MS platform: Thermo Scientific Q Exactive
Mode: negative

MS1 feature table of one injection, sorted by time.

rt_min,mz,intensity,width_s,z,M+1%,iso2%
2.36,82.954,2.5e5,9,-,-,-
2.36,84.951,9.4e4,8,-,-,-
2.36,236.953,6.8e4,76,-,-,-
2.38,171.012,2.5e5,6,1,7,-
2.38,367.358,6.2e4,6,1,27,-
2.39,327.233,1.3e5,6,1,23,-
2.40,339.327,9.5e4,6,1,24,-
2.42,76.970,2.9e5,28,-,-,-
2.42,110.976,1.5e5,3,-,-,-
2.42,278.000,9.3e4,84,-,-,-
2.42,91.022,6.9e4,2,-,-,-
2.43,303.233,3.0e5,6,1,23,-
2.43,297.280,6.9e4,5,-,-,-
2.43,329.248,4.6e4,4,-,-,-
2.44,379.252,2.7e5,5,1,18,-
2.44,567.535,1.3e5,4,1,37,-
2.44,101.024,1.1e5,21,-,-,-
2.44,167.037,1.1e5,2,-,-,-
2.44,168.066,3.9e4,18,-,-,-
2.45,91.022,2.8e5,2,-,-,-
2.45,343.285,2.4e5,6,1,23,-
2.45,105.046,5.1e4,98,-,-,-
2.45,166.051,3.8e4,18,-,-,-
2.46,150.056,4.2e4,7,-,-,-
2.46,295.085,3.8e4,21,-,-,-
2.47,339.927,9.4e4,15,-,-,-
2.47,138.056,8.3e4,10,-,-,-
2.47,124.984,8.0e4,16,-,-,-
2.47,74.990,5.4e4,3,-,-,-
2.47,126.953,4.9e4,3,-,-,-
2.47,329.269,4.6e4,4,-,-,-
2.47,155.082,4.1e4,40,-,-,-
2.47,250.028,3.9e4,10,-,-,-
2.48,539.503,3.4e5,4,1,31,9
2.48,182.046,3.1e5,9,1,11,-
2.48,357.938,7.5e4,14,-,-,-
2.48,177.996,6.9e4,5,-,-,-
2.48,393.241,5.7e4,7,-,-,-
2.48,258.240,5.1e4,5,-,-,-
2.48,970.222,4.9e4,7,-,-,-
2.48,896.204,4.5e4,8,1,73,-
2.48,337.236,4.3e4,4,-,-,-
2.49,351.220,4.0e5,5,1,15,-
2.49,209.129,5.5e4,5,-,-,-
2.49,187.097,5.2e4,6,-,-,-
2.49,180.041,3.9e4,13,-,-,-
2.49,511.472,3.7e5,5,1,31,-
2.49,253.217,1.9e5,6,1,26,-
2.49,301.238,5.6e4,5,-,-,-
2.49,309.170,5.4e4,5,-,-,-
2.50,773.587,1.6e5,7,1,73,17
2.50,820.186,1.2e5,7,1,65,43
2.50,501.431,1.1e5,7,1,40,-
2.50,894.204,1.0e5,6,1,78,-
2.50,163.040,9.0e4,5,-,-,-
2.50,968.222,9.0e4,5,1,61,-
2.50,671.546,7.4e4,8,-,-,-
2.50,173.082,7.4e4,5,-,-,-
2.50,254.030,6.8e4,5,-,-,-
2.50,533.420,6.7e4,8,1,49,-
2.51,474.403,1.6e5,7,-,-,-
2.51,622.476,1.3e5,8,-,-,-
2.51,171.102,1.3e5,8,-,-,-
2.51,746.167,1.2e5,8,-,-,-
2.51,656.555,1.1e5,8,-,-,-
2.51,669.531,1.1e5,7,1,35,-
2.51,431.139,9.3e4,8,-,-,-
2.51,823.739,8.6e4,4,1,72,-
2.51,529.848,7.2e4,3,-,-,-
2.51,915.597,6.3e4,7,1,69,-
2.51,641.536,6.3e4,7,-,-,-
2.51,711.289,5.3e4,8,-,-,-
2.51,527.446,5.1e4,8,-,-,-
2.51,277.181,5.0e4,5,-,-,-
2.51,161.108,4.4e4,65,-,-,-
2.51,823.165,4.1e4,8,-,-,-
2.52,301.217,1.4e5,6,1,23,-
2.52,96.960,7.2e4,14,-,-,-
2.52,891.530,5.9e4,3,-,-,-
2.52,417.904,4.6e4,16,-,-,-
2.52,605.478,4.3e4,8,-,-,-
2.53,299.201,3.8e5,5,1,20,-
2.53,251.013,1.7e5,6,-,-,-
2.53,149.024,1.5e5,6,-,-,-
2.53,145.050,6.8e4,6,-,-,-
2.53,529.072,5.7e4,8,-,-,-
2.54,697.291,2.7e5,8,1,20,17
2.54,621.473,2.6e5,8,-,-,-
2.54,729.588,1.2e5,8,1,50,-
2.54,238.941,1.1e5,3,-,-,-
2.54,747.167,7.1e4,6,-,-,-
2.54,711.447,6.1e4,6,-,-,-
2.54,313.238,5.6e4,4,-,-,-
2.54,613.504,5.4e4,6,-,-,-
2.54,201.149,5.0e4,5,-,-,-
2.54,156.066,4.9e4,6,-,-,-
2.54,94.951,4.6e4,15,-,-,-
2.55,236.105,2.1e5,5,-,-,-
2.55,701.557,1.9e5,7,-,-,-
2.55,672.149,9.9e4,7,1,54,38
